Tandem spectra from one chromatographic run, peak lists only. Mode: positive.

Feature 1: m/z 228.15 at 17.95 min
55.052:789  57.068:799  67.051:512  67.053:539  69.068:560  77.036:652  79.051:414  79.053:510  81.067:514  91.050:592  91.052:823  93.067:822  105.067:1000  107.082:421  119.082:507  119.087:500  121.062:501  133.098:476

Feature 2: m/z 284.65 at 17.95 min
55.052:408  57.067:512  57.069:544  60.078:1000  60.081:765  67.052:359  69.067:384  71.085:359  81.068:386  83.086:355  95.081:438  95.084:367  107.082:362  109.098:354  123.117:498  201.044:693  201.048:682  279.092:639

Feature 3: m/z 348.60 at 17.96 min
57.067:104  91.051:96  98.985:126  164.917:125  192.101:95  203.051:114  210.111:323  241.096:138  242.107:161  243.112:265  256.126:122  270.138:1000  271.145:474  272.149:199  327.080:93  335.124:176  341.214:425  342.213:128

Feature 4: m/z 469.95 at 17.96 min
164.922:287  391.372:101  441.296:97  443.185:1000  443.214:113  444.190:219  445.182:171  447.293:229  448.271:105  449.362:203  459.161:480  460.178:108  461.157:149  465.339:173

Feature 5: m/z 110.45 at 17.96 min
51.021:90  51.023:89  55.053:198  55.055:103  58.064:1000  59.071:345  62.927:415  64.925:95  65.037:281  66.033:55  67.052:130  69.042:75  77.038:214  79.052:110  80.971:171  91.052:304  93.040:93  93.043:116

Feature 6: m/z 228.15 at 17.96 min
55.052:781  57.068:817  69.067:561  77.034:536  77.037:672  77.039:523  79.053:620  81.067:613  91.052:780  91.055:465  93.067:1000  95.083:550  105.066:499  105.068:817  107.046:426  107.084:418  119.080:609  120.052:425

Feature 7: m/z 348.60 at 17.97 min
98.985:252  164.921:245  203.053:201  210.107:632  241.096:143  242.106:226  243.121:304  267.136:207  269.138:146  270.136:1000  271.143:450  272.152:206  327.070:237  327.078:274  335.124:319  340.356:147  341.211:714  342.215:239

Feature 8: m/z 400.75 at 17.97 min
57.068:147  142.932:141  142.936:183  142.939:174  164.921:412  164.928:144  164.930:144  180.898:152  283.259:1000  283.263:694  284.264:153  284.271:151  297.280:191  309.278:276  327.075:156  379.270:145  381.191:181  381.202:236

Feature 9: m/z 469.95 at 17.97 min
126.052:121  164.917:308  180.893:137  346.307:130  391.364:133  437.320:152  443.185:1000  444.187:232  445.176:134  445.194:129  447.299:145  447.317:233  448.274:129  449.276:146  449.365:360  459.173:509  460.184:124  465.342:158

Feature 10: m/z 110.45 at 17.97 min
51.022:109  55.052:184  58.064:1000  59.072:321  62.928:431  64.925:146  65.037:328  66.032:71  66.034:70  67.052:136  69.044:76  77.038:191  79.051:116  79.053:160  80.972:162  91.052:317  93.043:121  103.953:66

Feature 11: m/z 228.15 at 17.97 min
55.052:912  55.055:884  57.068:759  57.070:1000  69.067:500  77.037:646  77.039:544  79.052:810  81.067:629  91.052:746  93.066:898  93.069:649  95.083:627  105.064:500  105.067:895  107.082:523  119.083:568  155.070:542

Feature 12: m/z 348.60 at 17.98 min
98.982:397  98.985:295  192.099:264  210.107:543  210.113:553  241.103:260  269.131:328  270.134:487  270.138:567  270.143:533  271.145:347  271.150:272  327.073:238  327.080:351  335.121:252  341.208:1000  341.216:716  342.215:385

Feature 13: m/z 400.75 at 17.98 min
159.114:252  164.913:444  164.917:494  164.922:346  164.926:248  184.887:258  283.251:474  283.261:1000  283.266:858  297.273:230  297.280:237  309.276:341  309.286:273  327.075:388  327.083:353  363.194:233  381.202:423  399.178:292

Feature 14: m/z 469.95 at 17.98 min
164.917:376  443.185:1000  443.197:532  443.209:256  444.178:169  444.184:214  444.193:168  449.365:235  449.371:179  449.383:181  453.278:205  459.152:372  459.161:357  459.167:509  459.176:407  459.206:208  460.175:166  465.339:182

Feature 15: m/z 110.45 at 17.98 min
51.022:78  55.053:206  58.064:1000  59.071:254  62.927:352  64.924:70  64.926:109  65.037:316  67.052:121  69.067:56  77.038:173  79.051:81  79.053:120  80.972:166  81.068:57  91.051:198  91.057:113  93.042:126

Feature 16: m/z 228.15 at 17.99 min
55.052:1000  57.068:760  69.068:470  77.036:706  79.053:588  81.068:529  91.051:812  93.069:859  93.072:514  95.083:476  105.066:487  105.069:646  109.098:445  119.084:571  120.054:460  121.065:467  133.098:466  215.124:426

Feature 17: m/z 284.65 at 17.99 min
55.053:402  57.066:643  57.069:1000  57.071:428  60.078:744  69.068:558  81.067:386  95.083:632  109.098:439  121.097:527  123.115:378  133.098:422  164.919:435  201.040:655  201.044:728  201.050:457  279.085:409  279.095:662

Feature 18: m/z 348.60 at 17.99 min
98.982:294  164.919:371  192.095:279  203.049:323  210.101:328  210.107:785  241.094:248  241.101:283  241.105:225  268.124:231  269.134:237  270.129:321  270.141:445  271.143:263  327.071:237  327.078:320  335.124:383  341.209:1000

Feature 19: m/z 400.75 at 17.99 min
109.098:264  142.934:192  164.915:358  164.919:529  164.926:321  186.910:185  283.264:1000  283.273:344  297.276:348  297.280:229  309.274:401  309.281:268  311.296:236  327.081:195  381.195:213  381.206:315  385.229:218  399.238:202

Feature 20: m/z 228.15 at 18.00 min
55.052:1000  55.054:714  57.068:769  67.054:451  69.067:414  77.037:925  79.051:655  81.067:460  91.051:875  91.055:635  93.068:657  95.083:565  105.067:637  105.070:573  121.099:422  133.100:469  145.101:410  215.128:461

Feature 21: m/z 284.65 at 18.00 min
57.069:679  57.071:399  60.076:421  60.081:1000  69.068:379  81.068:559  91.051:362  95.080:447  105.066:434  109.100:518  119.084:508  133.098:461  140.987:370  164.915:482  164.919:493  201.048:903  279.095:677  279.099:436

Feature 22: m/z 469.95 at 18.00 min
149.023:293  164.919:879  180.889:291  351.152:310  391.364:241  443.185:1000  443.203:542  444.182:325  449.262:265  449.369:495  459.182:869  460.194:307  465.330:307  467.310:291

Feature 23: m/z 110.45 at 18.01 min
51.022:88  55.053:145  58.064:1000  59.071:220  59.073:264  62.927:373  64.926:103  65.036:260  65.038:256  67.050:60  67.053:114  77.037:173  77.039:176  79.052:110  80.972:136  91.054:246  93.043:132  103.953:59

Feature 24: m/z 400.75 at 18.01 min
107.081:176  164.913:383  164.917:506  164.924:278  164.930:196  283.261:1000  283.266:951  283.273:320  284.266:198  284.271:230  297.270:212  297.275:183  311.294:202  327.078:313  381.200:231  381.211:196  395.239:176  399.173:198

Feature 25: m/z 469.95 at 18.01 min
164.917:1000  180.889:296  441.272:275  443.191:969  444.187:251  445.188:257  445.259:268  449.359:339  451.316:283  453.305:305  457.340:350  459.170:715  460.175:290  465.348:282

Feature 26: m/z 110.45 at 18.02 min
51.022:117  53.037:56  55.053:178  58.064:1000  59.072:271  62.927:382  64.925:89  65.037:296  66.032:65  67.053:110  67.055:63  69.068:51  77.037:164  79.052:110  80.972:144  91.052:277  93.043:144  93.046:77

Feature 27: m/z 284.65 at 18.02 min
55.054:412  57.067:516  57.069:653  60.078:815  60.081:603  67.052:416  69.068:429  81.068:693  107.084:598  109.098:492  140.990:668  149.023:575  164.921:796  164.926:449  201.046:839  279.087:588  279.092:1000  279.099:458

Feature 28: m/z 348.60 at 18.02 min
98.982:323  119.082:238  164.917:365  164.924:337  192.099:280  203.049:375  203.137:268  210.107:1000  241.101:447  254.106:219  269.133:369  326.961:253  327.075:345  327.085:281  332.329:295  335.121:438  341.211:736  342.215:244

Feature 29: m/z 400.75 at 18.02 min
109.104:256  164.917:570  164.921:557  164.928:230  186.908:242  283.261:1000  283.275:330  284.266:213  284.271:213  306.851:237  309.273:244  309.281:268  324.326:238  373.276:204  381.205:250  381.246:283  387.253:206  399.170:209

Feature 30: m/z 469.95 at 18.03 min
164.915:876  180.897:350  441.281:263  443.182:714  443.197:1000  443.214:684  443.226:287  444.196:322  447.293:308  448.271:281  449.374:366  459.176:777  465.288:334  465.348:302  467.309:268

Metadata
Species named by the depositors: Water
Preparation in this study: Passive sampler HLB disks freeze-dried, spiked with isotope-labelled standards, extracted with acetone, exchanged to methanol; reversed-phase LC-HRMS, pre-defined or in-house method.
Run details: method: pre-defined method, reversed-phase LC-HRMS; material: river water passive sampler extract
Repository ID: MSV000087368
